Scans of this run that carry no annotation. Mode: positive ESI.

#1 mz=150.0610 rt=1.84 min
m/z (Th);Relative
77.0384;180
85.0265;118
99.0037;168
105.0330;999
106.0368;129
122.0003;118
123.9681;114
126.9964;63
132.0011;90
148.0459;129
150.0623;737

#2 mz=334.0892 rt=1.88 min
m/z (Th);Relative
105.0309;60
149.0587;999
150.0637;140
334.0906;53

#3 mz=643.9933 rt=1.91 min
m/z (Th);Relative
149.0627;344
189.8296;475
202.9808;606
206.9310;311
210.9058;410
217.0335;360
230.9449;410
266.9666;524
285.0698;328
287.0036;377
306.0379;491
315.1216;524
317.1248;410
391.9895;524
405.0989;328
411.7520;508
414.9204;426
433.0790;377
436.8359;459
456.9795;459
479.5301;786
484.2488;328
540.4773;623
550.9761;999
563.6946;377
571.5859;426
580.7689;344
640.9998;770

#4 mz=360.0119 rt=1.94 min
m/z (Th);Relative
105.0074;99
105.0315;142
129.1039;90
143.0796;65
149.0589;84
157.0984;62
163.0757;999
177.0133;77
183.1120;62
187.0801;87
195.1155;68
198.0804;87
215.1404;220
223.0323;71
245.0635;71
247.8922;96
249.8882;77
250.8623;87
304.0990;99
304.9028;71
305.9883;68
306.9424;102
309.8512;108
319.0350;71
319.2047;111
329.7427;77
330.7859;65
338.9942;68

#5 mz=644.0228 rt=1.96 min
m/z (Th);Relative
149.0587;448
163.0716;551
175.0088;510
185.0384;530
197.0090;877
215.0373;489
247.9076;448
260.9706;469
274.9394;551
291.0215;448
302.2382;612
315.1207;999
326.8767;489
337.1025;571
389.0580;469
402.1415;571
415.9835;612
440.0031;510
444.0539;653
454.8978;469
458.1437;571
503.5385;510
640.9662;591
641.0072;917
641.3028;571
641.5071;693
641.9156;673
642.0426;693

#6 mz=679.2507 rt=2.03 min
m/z (Th);Relative
168.0718;36
185.0203;46
244.1752;36
304.9426;46
316.8753;49
318.9451;53
337.0399;48
337.1037;518
338.1100;198
340.2169;40
355.2062;36
365.0777;56
365.1363;999
366.1411;321
367.1526;48
386.9600;54
455.5513;38
494.8103;40
502.1976;40
508.9101;45
509.0180;45
523.0324;56
540.0009;40
571.9691;46
575.1576;36
578.5873;48
592.0125;48
595.8007;36

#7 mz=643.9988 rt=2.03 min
m/z (Th);Relative
248.9884;371
255.0657;320
284.1039;256
285.0276;282
322.9144;294
326.8228;256
333.1761;294
334.0976;474
337.1150;282
402.9011;243
410.0699;256
435.0243;346
446.9117;294
471.6556;282
481.8230;282
482.2206;333
483.1004;384
497.9306;320
509.2049;243
533.0950;461
534.4749;359
536.7682;230
560.0559;474
584.9039;269
590.4743;371
602.0278;999
603.9635;230
641.0000;256

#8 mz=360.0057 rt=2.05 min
m/z (Th);Relative
87.0546;71
104.0520;50
105.0367;50
115.0722;58
142.1042;43
149.0634;78
163.0746;999
164.0733;58
169.1755;103
170.9913;40
183.0159;73
187.0915;40
213.0018;58
220.9712;119
223.8895;63
277.0409;61
281.8904;43
298.9921;71
301.1035;61
313.1015;55
317.1916;40
339.2107;73
347.8297;66
348.0780;40

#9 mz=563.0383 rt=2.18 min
m/z (Th);Relative
153.0894;85
156.0178;79
213.9861;68
224.0315;68
233.0908;57
271.0307;266
272.0441;49
292.8945;49
293.0121;999
293.0779;115
293.1411;64
294.0060;130
294.2114;53
295.0067;155
313.0302;62
329.1039;53
337.1070;72
345.0034;49
346.0082;72
357.1645;57
365.1366;81
372.0403;62
401.0269;62
429.7068;64
439.1829;57
457.0455;75
468.7564;75
539.5032;68

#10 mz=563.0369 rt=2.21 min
m/z (Th);Relative
108.0430;77
169.1322;86
177.0841;96
189.0025;151
249.0983;71
261.1029;71
293.0121;999
294.0066;92
295.0077;92
295.0845;77
296.1564;86
321.0874;102
334.9899;89
337.1028;114
343.2253;123
370.9969;105
377.1812;130
377.9725;86
383.9523;71
390.1013;86
399.0714;74
408.9261;92
436.7497;102
452.1019;80
500.1506;80
500.2156;74
551.9030;92
560.0620;77

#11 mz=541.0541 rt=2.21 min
m/z (Th);Relative
84.0809;80
120.0565;86
156.0116;598
174.0710;66
190.0407;72
254.9534;72
271.0294;999
272.0334;112
272.9335;74
273.0283;306
273.1182;69
274.0255;72
283.1164;72
298.2105;100
327.9493;97
337.1061;83
356.1793;72
372.2343;74
375.8431;66
401.0215;77
423.2460;66
429.0368;103
456.1206;72
472.0025;80
479.6957;89
480.9308;80
487.5392;77
504.8258;83

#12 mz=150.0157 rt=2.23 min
m/z (Th);Relative
105.0313;999
105.9580;108
106.0361;177
122.0205;196
128.0211;354
128.9780;114
142.9661;120
148.0614;196
150.0148;556

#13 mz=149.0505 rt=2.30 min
m/z (Th);Relative
82.0126;46
88.0135;63
102.0557;46
105.0335;999
106.0413;215
106.8653;52
130.0840;106
132.0038;86
132.9092;66

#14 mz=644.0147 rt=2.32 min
m/z (Th);Relative
149.0594;302
195.0791;96
269.0291;71
272.0062;84
292.0792;103
315.1253;84
331.0659;90
332.1520;71
348.9813;77
367.9774;141
368.1165;87
409.0799;90
446.1005;87
456.8832;74
466.9202;71
488.5350;135
501.1924;77
512.2181;93
514.4264;80
542.9492;96
566.6058;71
569.5251;80
583.5815;84
587.3350;74
624.5968;109
635.3260;87
640.9985;154
644.0166;999

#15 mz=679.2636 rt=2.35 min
m/z (Th);Relative
170.0977;31
175.1057;36
196.9427;33
226.1257;37
312.2344;36
336.2263;34
337.1044;468
338.0689;31
338.1024;65
339.1086;46
365.0369;52
365.1342;999
365.1986;34
366.1409;235
409.0412;32
417.4451;41
422.9286;37
435.9846;31
475.9003;48
572.4178;33
676.9003;32

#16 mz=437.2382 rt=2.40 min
m/z (Th);Relative
126.0503;67
137.0601;74
187.1102;107
187.1447;97
237.0312;74
242.9362;74
253.0388;67
257.0205;87
267.9805;104
275.1266;87
292.1896;84
312.0629;107
334.3021;67
346.1412;74
353.1721;90
359.1166;90
364.1032;70
367.0630;87
379.0521;100
398.9619;94
403.8848;117
409.0228;70
419.1655;94
420.4799;87
422.0968;74
429.7057;104
435.2230;80
437.2404;999

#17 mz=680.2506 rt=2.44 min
m/z (Th);Relative
204.9899;30
225.1099;39
302.9623;33
319.1224;36
327.1081;30
337.1021;421
338.1079;62
359.2604;33
365.0710;71
365.1348;999
366.1348;333
367.1395;64
367.6539;30
390.2524;39
425.0089;39
449.0222;34
463.5227;34
511.8693;34
532.2327;42
544.2405;34
567.5036;37
582.8787;34

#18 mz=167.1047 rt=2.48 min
m/z (Th);Relative
84.9595;999
102.9709;111
109.0736;73
120.9803;76
123.9720;54
138.9866;60
142.9829;102
143.9949;235
150.0653;76
162.0031;121

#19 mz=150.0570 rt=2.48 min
m/z (Th);Relative
95.0501;75
104.0073;78
105.0341;999
106.0335;108
137.0287;72
147.0376;117

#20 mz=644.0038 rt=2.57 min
m/z (Th);Relative
149.0588;277
174.9375;82
175.0696;89
183.0669;96
186.9211;89
197.0172;99
246.0244;109
289.0399;119
326.0959;86
327.1647;122
335.9818;89
337.0981;198
357.4107;79
371.0838;125
404.0501;86
430.8707;102
477.1664;148
484.1640;86
507.5775;92
512.2260;79
513.0037;76
530.0134;99
531.1328;89
538.9107;76
557.3189;79
574.5545;96
598.3369;76
644.0108;999

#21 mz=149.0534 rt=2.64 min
m/z (Th);Relative
105.0324;999
106.0350;48
108.0554;59
115.0249;84
130.0780;64
132.1002;87
140.0284;45

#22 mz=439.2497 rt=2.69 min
m/z (Th);Relative
119.0501;64
146.1635;99
147.0435;844
148.0516;36
163.0754;36
201.0548;55
203.1147;65
204.0591;41
204.1018;399
205.0844;55
205.1043;42
218.1183;42
225.0932;37
227.0264;51
235.0731;58
256.0674;66
274.1816;76
275.1725;156
276.1784;98
292.2026;999
293.2047;167
294.2060;41
387.0750;43
399.7449;48
418.0960;37
421.2098;45
423.2040;61
435.9251;37

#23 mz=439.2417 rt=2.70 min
m/z (Th);Relative
86.0973;80
119.0479;127
129.0759;42
146.1629;54
147.0444;999
148.0486;51
201.0529;54
202.0663;54
204.1032;583
205.1033;82
215.0164;68
218.1021;42
221.1226;48
227.1227;48
233.0381;46
236.0858;44
256.0573;133
274.1916;71
275.1716;93
291.7940;42
292.2013;837
293.2038;247
298.1167;63
323.0897;72
339.2205;50
367.1694;48
399.9553;43
439.2371;629

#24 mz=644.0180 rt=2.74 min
m/z (Th);Relative
149.0607;139
179.9170;120
187.1066;73
226.1194;66
268.1272;73
298.9304;76
312.1855;73
325.1227;63
327.1254;63
346.0159;92
359.0936;98
418.6570;85
423.3706;73
438.2315;73
455.9700;63
456.1249;107
479.0100;139
492.7983;85
502.0442;85
504.1634;63
534.9726;63
569.5546;101
574.1611;82
578.2876;73
622.0225;63
637.9759;73
641.5121;107
644.0117;999

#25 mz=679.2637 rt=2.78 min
m/z (Th);Relative
222.0682;31
337.1039;366
337.2074;40
338.0615;40
338.1122;39
365.0701;36
365.1377;999
365.2164;38
366.1405;193
372.7152;30
377.1145;37
460.2255;39
524.1289;36
589.5222;33
602.4069;34

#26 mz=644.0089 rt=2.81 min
m/z (Th);Relative
124.9618;82
194.8631;103
255.1077;71
283.0482;65
287.1273;68
301.1373;65
338.1072;62
347.1581;85
367.0872;65
389.0395;77
392.1464;82
407.0714;82
431.9661;65
432.4953;65
442.1491;80
460.9953;65
464.0761;71
474.0339;62
476.9845;71
488.1009;77
532.7636;94
557.9622;80
580.9766;77
635.8738;68
640.6505;77
640.9926;80
642.3903;62
644.0151;999

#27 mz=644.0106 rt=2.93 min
m/z (Th);Relative
293.9911;89
313.2515;77
315.1250;86
331.1365;80
333.1992;77
336.9988;73
337.0263;80
337.1067;77
343.8582;99
365.1328;73
379.1639;83
380.4691;153
434.9990;77
452.0497;77
471.7397;86
479.1789;112
515.5659;96
519.5886;102
530.8331;83
538.0451;99
538.5762;80
544.2241;80
572.5316;83
598.8369;77
622.0387;102
641.2825;144
642.2983;124
644.0120;999

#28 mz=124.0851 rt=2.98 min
m/z (Th);Relative
107.0621;74
109.0292;110
124.0878;999

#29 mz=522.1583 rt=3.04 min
m/z (Th);Relative
126.0385;70
133.0595;86
136.0742;56
145.0224;221
149.0552;92
163.0749;63
177.0544;999
178.0586;108
215.1346;54
247.0550;77
248.1334;171
265.1419;65
266.1601;83
308.1942;54
318.7164;92
328.0849;63
338.8712;59
341.9502;54
345.1081;253
385.1331;74
396.4661;56
418.1508;83
426.6646;56
441.9872;52
443.0868;54
469.7823;63
479.4953;70
522.1608;280

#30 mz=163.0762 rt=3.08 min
m/z (Th);Relative
76.9276;62
105.0192;120
105.0364;263
109.0182;96
112.0230;82
121.9925;68
132.0184;110
134.0289;82
139.9807;195
149.0654;140
150.9714;116
151.0370;130
163.0770;999

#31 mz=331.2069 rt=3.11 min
m/z (Th);Relative
149.0596;999
150.0616;62
329.1945;111
331.2075;698

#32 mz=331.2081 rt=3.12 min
m/z (Th);Relative
105.0344;75
149.0594;999
329.1921;75
331.2090;701

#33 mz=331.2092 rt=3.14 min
m/z (Th);Relative
149.0596;999
150.0624;193
329.1910;86
331.2094;895

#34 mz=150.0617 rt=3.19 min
m/z (Th);Relative
80.0011;201
88.0424;194
103.0622;146
105.0161;194
105.0352;999
106.0365;111
122.0213;125
124.9949;180
126.9603;187
128.0206;139
137.0289;201
138.9934;187
146.0309;146
150.0619;950

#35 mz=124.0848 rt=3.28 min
m/z (Th);Relative
78.0327;71
80.0493;81
124.0860;999

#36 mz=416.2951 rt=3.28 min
m/z (Th);Relative
85.0316;999
89.0580;529
100.1118;588
121.1040;921
148.9303;647
163.0769;412
169.0953;627
177.1237;509
191.1794;412
197.0090;843
201.1008;548
205.0861;431
225.1288;490
237.1777;548
272.9572;529
301.2084;451
301.9980;470
310.0356;647
311.1311;509
311.2294;490
321.2026;470
328.8529;568
350.1444;588
357.2413;451
382.1610;568
391.8840;451
397.2481;607
398.2895;451

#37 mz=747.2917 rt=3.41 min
m/z (Th);Relative
237.9839;84
265.9115;82
291.7015;67
355.9852;72
368.0356;92
369.1631;69
386.7315;69
433.1219;96
433.1769;999
434.0498;64
434.1678;225
435.1366;67
481.0017;67
515.1593;62
516.1487;134
535.0985;69
542.2795;96
565.1632;94
567.6430;77
587.5373;114
607.1435;92
608.0882;74
622.0185;161
623.9410;64
639.3416;62
642.5153;62
644.0157;67
665.2181;79

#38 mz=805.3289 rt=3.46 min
m/z (Th);Relative
86.0920;95
210.1111;99
266.8545;89
284.1523;112
301.1579;89
338.1072;128
384.9852;79
406.9850;79
412.2034;174
412.9258;79
419.4016;79
454.7951;105
462.2104;89
463.0945;99
463.1813;999
464.1916;368
465.2055;89
467.0501;82
491.1089;95
501.2115;79
529.2831;122
535.5247;122
643.9919;108
686.9565;82
784.6889;85
802.3864;286
802.5594;82
803.3961;171

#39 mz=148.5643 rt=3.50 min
m/z (Th);Relative
88.1045;243
89.0567;279
105.0331;999
106.0374;297
128.9852;162

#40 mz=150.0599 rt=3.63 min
m/z (Th);Relative
96.0515;184
105.0339;526
106.0387;210
126.9734;118
127.0393;191
128.0162;105
131.9986;197
132.0574;145
132.1557;210
137.0534;105
145.0048;210
147.0530;184
150.0600;999

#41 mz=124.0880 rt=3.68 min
m/z (Th);Relative
78.0331;49
79.0548;52
80.0421;57
83.0606;63
107.0678;76
112.0277;79
124.0869;999

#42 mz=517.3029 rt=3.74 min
m/z (Th);Relative
119.0817;84
126.0202;177
157.1003;91
159.1204;89
185.0940;89
197.1356;82
199.1425;108
203.0213;72
209.1361;70
225.1615;87
226.1646;75
227.1401;180
227.1757;72
242.2065;94
277.1913;94
319.2398;147
337.2528;348
338.1075;73
338.2568;87
352.0280;68
352.1635;96
443.4158;73
462.2657;999
463.2242;66
463.2687;429
480.2761;387
481.2869;84
498.2887;191

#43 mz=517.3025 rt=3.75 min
m/z (Th);Relative
107.0895;74
121.0987;67
126.0231;139
157.1029;50
159.1132;77
173.1344;55
183.1215;44
185.1360;49
197.1184;45
199.1499;92
210.1397;49
211.1495;48
227.1390;64
267.1706;43
291.2017;44
314.9745;55
319.2510;49
337.2475;129
338.2597;58
354.1782;51
385.9897;45
462.2675;999
463.2733;472
468.0718;44
480.2737;188
481.2836;193
482.2840;53
498.2961;104

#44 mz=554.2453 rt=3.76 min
m/z (Th);Relative
107.0857;66
123.0449;95
199.0816;74
214.9548;64
238.0034;80
262.9842;64
281.0822;64
347.0304;64
352.9899;82
365.1439;127
403.2308;77
408.9849;82
439.6528;87
447.1132;85
459.9760;66
469.1301;82
470.1006;69
476.3426;93
494.1124;77
506.0735;85
518.2248;127
518.3147;72
536.0425;109
536.2252;114
537.2416;109
538.2853;85
551.2554;87
554.2448;999

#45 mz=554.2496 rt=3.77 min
m/z (Th);Relative
97.0266;77
121.1058;95
132.9881;61
135.0428;64
145.9944;82
149.1252;64
166.0817;69
173.0410;90
237.1495;72
261.9874;72
338.0961;79
353.1082;72
364.4462;61
407.9418;74
410.1053;64
410.8633;64
444.6807;95
448.7812;72
484.2478;95
500.2211;146
510.9714;59
518.2195;72
520.1443;64
532.7975;69
536.2325;110
538.2615;102
541.9124;69
554.2468;999

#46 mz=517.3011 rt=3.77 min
m/z (Th);Relative
126.0212;213
132.0855;75
155.0842;69
157.1003;72
159.1157;60
185.1336;138
199.1469;66
208.0646;58
209.1318;222
213.1606;69
227.1467;155
295.2386;63
296.2496;92
309.2647;64
319.2362;72
337.1012;130
337.2570;144
338.2598;72
370.2075;61
462.2003;121
462.2679;999
463.2732;211
464.2697;60
465.2704;78
480.2740;328
481.2884;248
498.2801;118
500.2918;70

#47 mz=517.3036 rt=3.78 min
m/z (Th);Relative
126.0241;62
145.1006;43
157.0968;40
159.1217;43
173.1232;38
183.1173;40
185.1342;56
199.1492;66
208.0639;39
209.1337;89
211.1516;60
213.1656;67
228.1799;36
319.2333;71
320.2408;46
337.1096;65
337.2551;253
337.3940;38
338.2553;136
462.2211;100
462.2679;999
462.3255;48
463.2696;280
464.2658;96
480.2783;373
481.2802;163
482.2654;71
498.2854;74

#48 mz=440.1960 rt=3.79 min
m/z (Th);Relative
117.0319;82
123.0771;75
135.0434;130
145.0259;300
146.0341;130
149.0557;75
177.0527;999
177.1101;75
178.0583;222
195.1194;75
207.9391;85
226.0364;106
243.0592;82
246.9823;82
256.0585;102
265.1451;228
276.9622;95
277.2171;92
285.0692;99
295.0921;143
313.1100;102
323.0911;348
323.1282;95
334.9939;85
412.1960;147
417.0990;82
419.1735;123
422.3551;75

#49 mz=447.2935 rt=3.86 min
m/z (Th);Relative
99.1061;51
105.0343;56
123.0855;49
129.1026;46
181.9385;40
184.9660;62
200.1102;45
220.1756;56
230.1622;36
256.9356;42
269.1844;49
275.1471;52
306.8926;36
318.9774;46
345.1549;46
395.7033;45
401.1190;43
404.4603;36
407.0477;43
408.0138;45
412.2968;42
414.2575;36
428.2927;52
432.0202;36
440.0631;39
444.2896;48
445.2288;125
447.2953;999

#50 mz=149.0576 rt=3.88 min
m/z (Th);Relative
84.0800;27
105.0066;19
105.0326;143
122.0110;29
124.0300;22
149.0593;999

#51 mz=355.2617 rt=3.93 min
m/z (Th);Relative
101.0596;616
105.0329;680
110.0722;531
119.0843;595
133.0969;467
145.0956;659
147.1213;680
149.0959;956
176.1196;446
185.1322;467
189.1342;595
189.1650;425
191.0589;510
213.1666;744
215.0241;446
219.0184;467
255.2176;999
273.1702;574
275.2005;744
285.0640;808
293.1435;425
296.8925;510
297.0817;850
301.2135;467
311.8967;680
318.1084;914
322.1068;553
353.2757;553

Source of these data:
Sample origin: Homo sapiens
MS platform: impact
Study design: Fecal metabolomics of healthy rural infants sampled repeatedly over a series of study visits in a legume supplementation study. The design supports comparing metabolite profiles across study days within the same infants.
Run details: clinical group: healthy; extract: ethanol-water (9:1); time: day 0; material: feces; method: C18 reverse phase, ESI positive, Maxis Impact HD
Study: Malawi Legume Study
MassIVE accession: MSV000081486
